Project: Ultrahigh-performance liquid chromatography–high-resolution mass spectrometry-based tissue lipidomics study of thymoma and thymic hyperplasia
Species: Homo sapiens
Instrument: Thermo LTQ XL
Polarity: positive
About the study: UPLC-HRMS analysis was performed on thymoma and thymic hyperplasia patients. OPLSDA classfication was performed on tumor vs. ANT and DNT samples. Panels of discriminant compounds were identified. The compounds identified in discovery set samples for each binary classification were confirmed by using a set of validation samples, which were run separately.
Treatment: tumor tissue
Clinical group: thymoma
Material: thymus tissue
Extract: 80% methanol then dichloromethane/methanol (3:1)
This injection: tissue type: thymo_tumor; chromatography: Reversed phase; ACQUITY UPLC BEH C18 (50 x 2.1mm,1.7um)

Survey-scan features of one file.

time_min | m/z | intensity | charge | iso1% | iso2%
3.53 | 118.086 | 1.5e5 | - | - | -
3.53 | 132.101 | 1.4e5 | - | - | -
3.56 | 102.127 | 3.2e5 | - | - | -
3.67 | 102.127 | 3.1e5 | - | - | -
3.91 | 102.127 | 3.2e5 | - | - | -
4.02 | 102.127 | 3.3e5 | - | - | -
4.02 | 698.498 | 1.8e5 | 1 | 34 | 5
4.04 | 132.101 | 1.4e5 | - | - | -
4.17 | 448.390 | 2.9e5 | 1 | 23 | 2
4.19 | 429.372 | 1.6e6 | 1 | 32 | 3
4.19 | 391.284 | 1.6e5 | 1 | 16 | -
4.19 | 447.382 | 1.5e5 | - | - | -
4.27 | 431.351 | 1.0e6 | 1 | 31 | 2
4.27 | 476.409 | 9.8e5 | 1 | 32 | 3
4.33 | 102.127 | 3.0e5 | - | - | -
4.38 | 118.086 | 1.3e5 | - | - | -
4.42 | 102.127 | 3.3e5 | - | - | -
4.43 | 512.502 | 3.0e6 | 1 | 36 | 6
4.54 | 538.518 | 1.9e5 | 1 | 30 | 3
4.57 | 118.086 | 1.4e5 | - | - | -
4.59 | 102.127 | 3.6e5 | - | - | -
4.63 | 804.553 | 2.6e5 | 1 | 40 | 7
4.66 | 118.086 | 1.4e5 | - | - | -
4.72 | 102.127 | 3.2e5 | - | - | -
4.72 | 132.101 | 1.4e5 | - | - | -
4.81 | 544.456 | 2.9e5 | 1 | 28 | 2
4.81 | 516.424 | 1.4e5 | 1 | 19 | 2
4.84 | 780.553 | 3.4e5 | 1 | 39 | 6
4.84 | 854.569 | 3.3e5 | 1 | 50 | 9
4.88 | 102.127 | 3.0e5 | - | - | -
4.91 | 102.127 | 3.2e5 | - | - | -
4.91 | 548.517 | 1.6e5 | 1 | 27 | 4
4.98 | 675.543 | 3.6e6 | 1 | 42 | 9
5.03 | 102.127 | 3.0e5 | - | - | -
5.05 | 118.086 | 1.4e5 | - | - | -
5.07 | 132.101 | 1.4e5 | - | - | -
5.14 | 701.559 | 3.1e6 | 1 | 45 | 10
5.19 | 754.538 | 6.0e5 | 1 | 42 | 6
5.21 | 830.570 | 1.7e6 | 1 | 51 | 12
5.21 | 102.127 | 2.7e5 | - | - | -
5.24 | 788.542 | 1.4e5 | 1 | 31 | 6
5.28 | 102.127 | 2.8e5 | - | - | -
5.33 | 102.127 | 3.0e5 | - | - | -
5.36 | 102.127 | 2.7e5 | - | - | -
5.40 | 1153.721 | 5.3e5 | 1 | 57 | 13
5.43 | 102.127 | 3.7e5 | 1 | 5 | -
5.43 | 826.594 | 1.8e5 | 1 | 39 | 5
5.46 | 730.539 | 2.7e6 | 1 | 45 | 9
5.48 | 856.585 | 6.8e5 | 1 | 50 | 7
5.49 | 704.522 | 2.2e5 | 1 | 29 | 6
5.51 | 788.523 | 3.7e5 | 1 | 35 | 6
5.51 | 536.502 | 2.2e5 | 1 | 23 | 3
5.54 | 237.091 | 1.8e5 | 1 | 6 | -
5.57 | 806.571 | 2.1e7 | 1 | 51 | 14
5.57 | 121.122 | 1.3e5 | - | - | -
5.62 | 832.584 | 9.1e5 | 1 | 44 | 8
5.65 | 118.086 | 1.5e5 | - | - | -
5.66 | 780.555 | 5.4e6 | 1 | 49 | -
5.68 | 756.555 | 3.6e6 | 1 | 46 | 10
5.70 | 118.086 | 1.4e5 | 1 | 4 | -
5.71 | 102.127 | 3.7e5 | 1 | 5 | -
5.76 | 689.559 | 3.4e6 | 1 | 42 | 8
5.79 | 876.561 | 2.2e6 | 1 | 48 | 10
5.81 | 856.583 | 1.8e5 | 1 | 59 | 13
5.81 | 132.101 | 1.6e5 | - | - | -
5.85 | 782.570 | 1.5e7 | 1 | 49 | 14
5.85 | 902.576 | 1.6e6 | 1 | 50 | 9
5.92 | 132.101 | 1.5e5 | - | - | -
5.95 | 832.585 | 3.5e6 | 1 | 54 | 13
5.95 | 118.086 | 1.3e5 | - | - | -
5.96 | 764.523 | 1.3e6 | 1 | 43 | 7
5.96 | 768.554 | 6.8e5 | 1 | 42 | 6
5.98 | 540.534 | 1.6e6 | 1 | 36 | 4
5.99 | 102.127 | 2.0e5 | - | - | -
6.04 | 852.558 | 2.2e5 | 1 | 32 | 9
6.08 | 102.127 | 2.7e5 | - | - | -
6.08 | 794.568 | 2.2e5 | 1 | 33 | 7
6.11 | 536.164 | 3.9e5 | 1 | 45 | 20
6.11 | 102.127 | 2.4e5 | - | - | -
6.12 | 719.569 | 3.0e5 | 1 | 34 | 5
6.14 | 878.575 | 3.0e5 | 1 | 37 | 7
6.14 | 102.127 | 2.4e5 | - | - | -
6.19 | 240.268 | 2.5e5 | 1 | 12 | -
6.26 | 744.554 | 1.0e6 | 1 | 41 | 6
6.27 | 740.523 | 6.5e5 | 1 | 38 | 5
6.29 | 808.583 | 7.7e6 | 1 | 44 | 10
6.29 | 730.538 | 3.1e5 | 1 | 35 | 7
6.32 | 806.571 | 1.3e7 | 1 | 51 | -
6.37 | 102.127 | 2.0e5 | - | - | -
6.40 | 832.585 | 2.9e6 | 1 | 53 | 13
6.40 | 858.601 | 1.5e6 | 1 | 54 | 11
6.40 | 770.569 | 3.4e5 | 1 | 35 | -
6.46 | 792.591 | 8.4e5 | 1 | 46 | 7
6.46 | 102.127 | 2.3e5 | - | - | -
6.48 | 121.122 | 1.3e5 | - | - | -
6.51 | 510.487 | 3.6e5 | 1 | 33 | 3
6.59 | 703.604 | 1.8e5 | - | - | -
6.62 | 703.556 | 2.8e5 | - | - | -
6.63 | 703.596 | 5.7e5 | 1 | 29 | -
6.66 | 703.576 | 4.3e7 | 1 | 43 | 11
6.66 | 706.538 | 4.5e6 | 1 | 39 | 5
6.68 | 704.549 | 1.5e5 | 1 | 24 | -
6.71 | 703.549 | 2.7e5 | 1 | 45 | 13
6.75 | 536.502 | 3.6e5 | 1 | 27 | 4
6.77 | 764.524 | 1.1e6 | 1 | 36 | 3
6.77 | 862.623 | 3.3e5 | 1 | 47 | 10
6.80 | 782.618 | 1.6e5 | 1 | 56 | -
6.84 | 782.571 | 7.2e7 | 1 | 49 | 13
6.84 | 173.795 | 1.3e5 | - | - | -
6.84 | 173.907 | 1.3e5 | - | - | -
6.86 | 729.590 | 6.3e5 | 1 | 36 | 8
6.89 | 782.607 | 3.6e5 | 1 | 44 | 13
6.89 | 790.535 | 2.6e5 | 1 | 44 | 12
6.89 | 782.667 | 1.3e5 | 1 | 48 | -
6.90 | 782.506 | 1.6e5 | - | - | -
6.92 | 783.539 | 1.7e5 | 1 | 33 | -
6.93 | 782.643 | 1.4e5 | - | - | -
6.96 | 808.585 | 2.9e7 | 1 | 51 | 14
7.00 | 808.613 | 1.8e5 | - | - | -
7.00 | 808.554 | 1.7e5 | - | - | -
7.02 | 732.555 | 1.2e7 | 1 | 45 | 10
7.12 | 758.534 | 4.8e5 | - | - | -
7.12 | 758.526 | 1.5e5 | - | - | -
7.15 | 834.600 | 3.9e6 | 1 | 49 | 9
7.15 | 758.506 | 2.0e5 | 1 | 42 | 11
7.17 | 759.598 | 2.5e5 | 1 | 23 | 19
7.17 | 168.573 | 2.1e5 | - | - | -
7.18 | 758.571 | 7.7e7 | 1 | 47 | 12
7.18 | 168.462 | 2.3e5 | - | - | -
7.24 | 758.618 | 2.1e5 | 1 | 54 | 15
7.26 | 836.542 | 9.4e5 | 1 | 41 | 8
7.31 | 700.572 | 1.5e6 | 1 | 35 | 6
7.33 | 786.590 | 4.4e6 | 1 | 12 | 1
7.33 | 784.558 | 1.9e5 | 1 | 50 | 13
7.34 | 784.548 | 1.6e5 | 1 | 59 | 15
7.39 | 740.524 | 5.1e6 | 1 | 45 | 8
7.42 | 792.588 | 8.8e5 | 1 | 39 | 6
7.45 | 766.539 | 4.6e6 | 1 | 46 | 10
7.46 | 705.590 | 6.9e6 | 1 | 45 | 9
7.46 | 818.604 | 1.0e6 | 1 | 43 | 7
7.48 | 100.512 | 3.2e5 | - | - | -
7.52 | 796.583 | 3.8e5 | 1 | 37 | -
7.54 | 798.599 | 4.9e5 | 1 | 36 | 8
7.57 | 860.615 | 1.1e6 | 1 | 52 | 9
7.58 | 904.592 | 8.4e6 | 1 | 52 | 14
7.58 | 100.512 | 4.9e5 | - | - | -
7.58 | 100.623 | 2.5e5 | - | - | -
7.60 | 808.585 | 3.2e6 | 1 | 49 | -
7.64 | 766.573 | 5.6e5 | 1 | 37 | -
7.66 | 748.526 | 1.4e5 | 1 | 46 | 14
7.67 | 720.553 | 2.9e6 | 1 | 40 | 7
7.70 | 717.589 | 8.7e5 | 1 | 37 | 6
7.70 | 784.610 | 2.8e5 | 1 | 45 | -
7.70 | 784.547 | 2.6e5 | 1 | 47 | 15
7.70 | 784.628 | 2.3e5 | 1 | 50 | 13
7.72 | 792.550 | 2.0e5 | 1 | 41 | -
7.73 | 784.586 | 4.1e7 | 1 | 49 | 13
7.76 | 716.522 | 1.9e6 | 1 | 39 | 6
7.79 | 784.557 | 2.4e5 | - | - | -
7.81 | 766.559 | 5.0e5 | 1 | 32 | -
7.87 | 810.600 | 1.6e7 | 1 | 51 | 14
7.87 | 742.538 | 2.6e6 | 1 | 42 | 6
7.87 | 746.570 | 2.3e6 | 1 | 42 | 7
7.88 | 812.543 | 2.5e6 | 1 | 45 | 8
7.88 | 838.558 | 8.1e5 | 1 | 43 | 8
7.88 | 692.558 | 4.8e5 | 1 | 29 | 5
7.90 | 796.585 | 2.8e6 | 1 | 45 | 7
7.91 | 822.597 | 2.4e5 | 1 | 40 | 10
7.91 | 774.600 | 1.8e5 | 1 | 42 | 10
7.96 | 880.589 | 3.5e5 | 1 | 37 | 11
7.97 | 610.183 | 7.1e5 | 1 | 44 | 18
8.02 | 886.630 | 4.3e5 | 1 | 43 | 10
8.08 | 768.591 | 1.4e7 | 1 | 49 | 13
8.08 | 836.616 | 3.5e6 | 1 | 52 | 10
8.12 | 794.606 | 1.5e7 | 1 | 51 | 14
8.12 | 756.555 | 8.3e5 | 1 | 38 | 2
8.12 | 568.564 | 1.6e5 | 1 | 30 | 5
8.14 | 742.573 | 2.5e5 | 1 | 32 | -
8.18 | 782.569 | 3.1e5 | 1 | 42 | -
8.20 | 766.539 | 6.3e5 | 1 | 36 | -
8.23 | 788.544 | 1.5e6 | 1 | 43 | 6
8.26 | 718.574 | 9.2e5 | 1 | 40 | 6
8.30 | 772.586 | 2.9e6 | 1 | 47 | 11
8.32 | 742.539 | 1.5e6 | 1 | 41 | 6
8.33 | 810.601 | 9.7e6 | 1 | 51 | 14
8.33 | 834.601 | 7.6e6 | 1 | 54 | -
8.33 | 724.528 | 1.5e6 | 1 | 38 | 7
8.33 | 798.600 | 3.9e5 | 1 | 38 | 8
8.33 | 792.554 | 2.1e5 | 1 | 40 | -
8.33 | 860.613 | 2.0e5 | 1 | 44 | -
8.38 | 820.620 | 7.7e5 | 1 | 44 | -
8.43 | 750.543 | 4.3e5 | 1 | 35 | 7
8.46 | 768.555 | 1.8e6 | 1 | 46 | 7
8.46 | 680.480 | 1.8e6 | 1 | 44 | 7
8.46 | 102.127 | 1.7e5 | - | - | -
8.47 | 708.511 | 1.3e6 | 1 | 45 | 6
8.47 | 663.452 | 1.4e5 | 1 | 38 | -
8.50 | 744.590 | 4.9e6 | 1 | 47 | 10
8.50 | 862.631 | 7.1e5 | 1 | 45 | 8
8.50 | 754.537 | 3.4e5 | - | - | -
8.57 | 770.605 | 3.2e6 | 1 | 48 | 10
8.57 | 906.607 | 1.3e6 | 1 | 45 | 8
8.57 | 102.127 | 2.0e5 | 1 | 6 | -
8.66 | 583.576 | 4.5e5 | 1 | 30 | 4
8.71 | 838.556 | 2.2e5 | 1 | 39 | -
8.72 | 520.507 | 1.3e5 | 1 | 35 | 6
8.75 | 538.518 | 3.3e6 | 1 | 38 | -
8.77 | 752.556 | 1.6e5 | 1 | 40 | 11
8.80 | 734.591 | 6.2e5 | 1 | 24 | 10
8.82 | 734.571 | 5.4e7 | 1 | 45 | 11
8.82 | 814.558 | 2.1e6 | 1 | 39 | 7
8.85 | 734.604 | 3.4e5 | 1 | 29 | -
8.87 | 760.543 | 2.1e5 | - | - | -
8.87 | 166.019 | 1.5e5 | - | - | -
8.87 | 734.527 | 1.5e5 | - | - | -
8.90 | 731.608 | 2.6e6 | 1 | 33 | 5
8.90 | 760.631 | 1.4e5 | - | - | -
8.91 | 760.560 | 4.4e5 | - | - | -
8.93 | 760.517 | 1.6e5 | - | - | -
8.99 | 760.585 | 6.4e7 | 1 | 47 | 12
9.00 | 761.610 | 2.1e5 | 1 | 23 | -
9.01 | 792.552 | 7.7e5 | 1 | 37 | 9
9.03 | 760.524 | 2.1e5 | 1 | 47 | 14
9.03 | 760.650 | 2.0e5 | 1 | 45 | -
9.04 | 768.550 | 1.8e5 | 1 | 42 | -
9.06 | 760.552 | 3.4e5 | 1 | 51 | 13
9.07 | 760.621 | 3.9e5 | 1 | 28 | -
9.07 | 810.566 | 2.8e5 | 1 | 58 | 8
9.07 | 810.638 | 2.7e5 | 1 | 36 | -
9.10 | 810.601 | 4.5e7 | 1 | 52 | 14
9.10 | 836.615 | 3.3e6 | 1 | 47 | 8
9.10 | 760.632 | 1.9e5 | 1 | 50 | 14
9.12 | 760.658 | 1.3e5 | - | - | -
9.15 | 810.556 | 2.2e5 | - | - | -
9.17 | 770.604 | 6.5e5 | 1 | 40 | 8
9.17 | 794.567 | 1.4e5 | 1 | 59 | -
9.19 | 810.572 | 2.4e5 | - | - | -
9.19 | 757.622 | 2.0e5 | 1 | 39 | 9
9.19 | 786.574 | 1.8e5 | - | - | -
9.20 | 796.620 | 5.8e5 | 1 | 35 | 9
9.23 | 786.565 | 1.5e5 | - | - | -
9.34 | 862.628 | 2.0e5 | 1 | 44 | -
9.44 | 813.618 | 3.1e6 | 1 | 22 | -
9.49 | 786.559 | 2.0e5 | - | - | -
9.53 | 786.601 | 6.2e7 | 1 | 49 | 13
9.53 | 840.573 | 8.1e5 | - | - | -
9.53 | 787.567 | 1.6e5 | 1 | 30 | 7
9.56 | 786.634 | 4.0e5 | 1 | 48 | 9
9.56 | 786.669 | 1.6e5 | 1 | 50 | 17
9.56 | 786.531 | 1.5e5 | 1 | 47 | -
9.59 | 841.575 | 3.3e5 | - | - | -
9.59 | 786.547 | 1.3e5 | - | - | -
9.68 | 748.585 | 1.3e6 | 1 | 39 | 5
9.71 | 718.538 | 2.4e6 | 1 | 41 | -
9.75 | 720.543 | 1.5e5 | - | - | -
9.77 | 768.591 | 1.4e5 | 1 | 47 | -
9.78 | 768.584 | 1.3e5 | 1 | 49 | -
9.83 | 768.555 | 2.3e7 | 1 | 48 | 13
9.83 | 794.568 | 1.5e6 | 1 | 43 | 8
9.83 | 820.618 | 2.6e5 | 1 | 46 | -
9.89 | 796.620 | 1.3e6 | 1 | 44 | 7
9.89 | 590.560 | 1.4e5 | 1 | 34 | 7
9.93 | 102.127 | 1.5e5 | - | - | -
9.95 | 822.635 | 4.4e5 | 1 | 39 | 10
9.96 | 733.621 | 6.2e5 | 1 | 38 | 6
9.98 | 564.544 | 2.3e5 | - | - | -
9.98 | 121.122 | 1.5e5 | - | - | -
10.00 | 102.127 | 1.9e5 | - | - | -
10.00 | 132.101 | 1.4e5 | - | - | -
10.04 | 718.573 | 2.6e5 | 1 | 30 | -
10.10 | 836.615 | 1.3e6 | 1 | 47 | -
10.15 | 838.630 | 2.0e6 | 1 | 47 | 10
10.15 | 771.572 | 1.4e5 | - | - | -
10.20 | 684.202 | 4.7e5 | 1 | 44 | 25
10.21 | 748.585 | 1.3e6 | 1 | 40 | -
10.23 | 812.617 | 3.2e7 | 1 | 51 | 14
10.23 | 792.565 | 3.5e5 | 1 | 12 | -
10.27 | 744.554 | 5.7e6 | 1 | 46 | 10
10.27 | 790.560 | 3.8e6 | 1 | 46 | -
10.30 | 812.582 | 1.8e5 | 1 | 47 | 13
10.36 | 774.601 | 2.2e6 | 1 | 47 | 8
10.48 | 720.591 | 7.3e6 | 1 | 44 | 10
10.53 | 746.606 | 1.2e7 | 1 | 47 | 12
10.53 | 864.645 | 1.7e5 | 1 | 43 | 12
10.58 | 749.612 | 1.7e5 | - | - | -
10.62 | 823.638 | 2.4e5 | - | - | -
10.64 | 121.122 | 1.4e5 | - | - | -
10.65 | 102.127 | 2.0e5 | - | - | -
10.67 | 822.636 | 5.8e5 | - | - | -
10.72 | 796.621 | 4.5e6 | 1 | 50 | 13
10.72 | 754.572 | 2.0e5 | 1 | 33 | 9
10.75 | 784.585 | 7.1e5 | 1 | 40 | -
10.76 | 772.621 | 1.4e6 | 1 | 48 | 9
10.76 | 102.127 | 2.2e5 | - | - | -
10.76 | 132.101 | 1.4e5 | - | - | -
10.78 | 118.086 | 1.4e5 | - | - | -
10.83 | 596.596 | 1.5e5 | 1 | 31 | 6
10.84 | 121.122 | 1.4e5 | - | - | -
10.86 | 794.569 | 9.1e5 | 1 | 42 | 4
10.92 | 848.651 | 3.1e5 | 1 | 42 | 9
10.97 | 770.570 | 5.4e6 | 1 | 49 | 12
10.97 | 121.122 | 1.3e5 | - | - | -
10.99 | 800.615 | 2.7e5 | - | - | -
11.02 | 102.127 | 2.1e5 | - | - | -
11.04 | 752.559 | 8.9e5 | 1 | 44 | 6
11.05 | 838.632 | 4.3e6 | 1 | 53 | 14
11.10 | 550.554 | 1.6e5 | 1 | 25 | -
11.10 | 132.101 | 1.5e5 | - | - | -
11.10 | 118.086 | 1.3e5 | - | - | -
11.21 | 132.101 | 1.4e5 | - | - | -
11.23 | 102.127 | 2.8e5 | - | - | -
11.26 | 638.570 | 5.1e5 | 1 | 40 | 5
11.28 | 610.540 | 8.9e5 | 1 | 39 | 5
11.31 | 102.127 | 2.9e5 | - | - | -
11.31 | 118.086 | 1.4e5 | - | - | -
11.40 | 132.101 | 1.4e5 | - | - | -
11.42 | 102.127 | 3.0e5 | - | - | -
11.42 | 118.086 | 1.4e5 | - | - | -
11.43 | 636.556 | 1.1e6 | 1 | 43 | -
11.43 | 664.587 | 5.4e5 | 1 | 44 | 5
11.50 | 785.654 | 5.6e5 | 1 | 39 | 5
11.55 | 754.576 | 2.2e5 | 1 | 34 | 7
11.66 | 765.609 | 1.5e5 | - | - | -
11.71 | 566.549 | 2.1e5 | 1 | 28 | 5
11.71 | 121.122 | 1.5e5 | - | - | -
11.72 | 762.602 | 1.2e7 | 1 | 47 | 12
11.77 | 759.639 | 1.7e6 | 1 | 46 | -
11.80 | 864.646 | 4.2e5 | 1 | 39 | 9
11.84 | 788.583 | 1.5e5 | 1 | 48 | 15
11.84 | 121.122 | 1.5e5 | - | - | -
11.86 | 789.619 | 1.2e7 | 1 | 28 | -
11.86 | 796.584 | 1.5e6 | 1 | 43 | 8
11.90 | 788.617 | 2.4e7 | - | - | -
11.90 | 791.623 | 4.1e5 | - | - | -
11.93 | 811.668 | 4.4e6 | 1 | 52 | -
11.98 | 813.673 | 5.1e5 | - | - | -
11.98 | 838.629 | 2.0e5 | 1 | 50 | -
12.00 | 102.127 | 1.7e5 | - | - | -
12.04 | 799.638 | 1.3e5 | 1 | 20 | -
12.09 | 785.655 | 8.4e5 | 1 | 44 | -
12.09 | 798.635 | 3.3e5 | - | - | -
12.09 | 102.127 | 2.1e5 | - | - | -
12.15 | 814.631 | 2.8e6 | 1 | 51 | -
12.15 | 132.101 | 1.5e5 | - | - | -
12.19 | 102.127 | 2.6e5 | - | - | -
12.20 | 816.636 | 3.3e5 | - | - | -
12.25 | 132.101 | 1.4e5 | - | - | -
12.36 | 840.647 | 4.0e5 | 1 | 46 | 8
12.36 | 102.127 | 3.2e5 | - | - | -
12.44 | 102.127 | 3.3e5 | - | - | -
12.48 | 102.127 | 3.4e5 | - | - | -
12.48 | 118.086 | 1.4e5 | - | - | -
12.55 | 102.127 | 3.1e5 | - | - | -
12.63 | 132.101 | 1.4e5 | - | - | -
12.70 | 121.122 | 1.3e5 | - | - | -
12.75 | 102.127 | 2.8e5 | - | - | -
12.75 | 772.584 | 1.9e5 | - | - | -
12.77 | 746.570 | 3.3e6 | 1 | 46 | 11
12.80 | 592.576 | 3.1e5 | 1 | 34 | 4
12.82 | 637.635 | 3.6e5 | 1 | 39 | 4
12.82 | 102.127 | 3.0e5 | - | - | -
12.84 | 118.086 | 1.3e5 | - | - | -
12.91 | 118.086 | 1.4e5 | - | - | -
13.08 | 102.127 | 3.7e5 | - | - | -
13.11 | 132.101 | 1.5e5 | - | - | -
13.13 | 118.086 | 1.5e5 | - | - | -
13.20 | 799.668 | 2.7e5 | 1 | 42 | 7
13.20 | 866.662 | 1.7e5 | 1 | 40 | -
13.26 | 102.127 | 3.6e5 | - | - | -
13.45 | 758.222 | 4.3e5 | 1 | 69 | 52
13.45 | 102.127 | 3.8e5 | - | - | -
13.47 | 773.652 | 1.7e5 | - | - | -
13.61 | 102.127 | 3.7e5 | - | - | -
13.63 | 118.086 | 1.4e5 | - | - | -
13.70 | 102.127 | 3.7e5 | - | - | -
13.77 | 118.086 | 1.4e5 | - | - | -
13.79 | 748.622 | 1.3e6 | 1 | 45 | 8
13.79 | 102.127 | 3.6e5 | - | - | -
13.79 | 850.668 | 3.0e5 | 1 | 40 | 8
13.79 | 799.669 | 2.8e5 | 1 | 34 | -
13.89 | 774.638 | 6.4e5 | 1 | 44 | 7
13.89 | 690.603 | 2.9e5 | 1 | 40 | 5
13.91 | 662.572 | 5.6e5 | 1 | 41 | 6
13.91 | 824.652 | 2.3e5 | 1 | 39 | 6
13.91 | 121.122 | 1.5e5 | - | - | -
13.92 | 782.605 | 2.3e5 | 1 | 33 | 7
13.92 | 800.653 | 1.5e5 | 1 | 37 | 8
13.96 | 612.556 | 5.9e5 | 1 | 38 | 4
13.97 | 640.586 | 3.1e5 | 1 | 38 | 4
13.99 | 876.685 | 7.3e5 | 1 | 52 | 9
13.99 | 132.101 | 1.5e5 | - | - | -
14.02 | 638.572 | 8.1e5 | 1 | 42 | -
14.04 | 666.603 | 4.3e5 | 1 | 39 | 5
14.09 | 118.086 | 1.4e5 | - | - | -
14.11 | 826.668 | 2.5e5 | 1 | 40 | -
14.13 | 102.127 | 3.6e5 | - | - | -
14.14 | 623.644 | 1.4e5 | 1 | 29 | 4
14.16 | 578.586 | 5.3e5 | 1 | 39 | 5
14.23 | 852.683 | 3.0e5 | 1 | 39 | 8
14.29 | 813.686 | 2.3e7 | 1 | 53 | 15
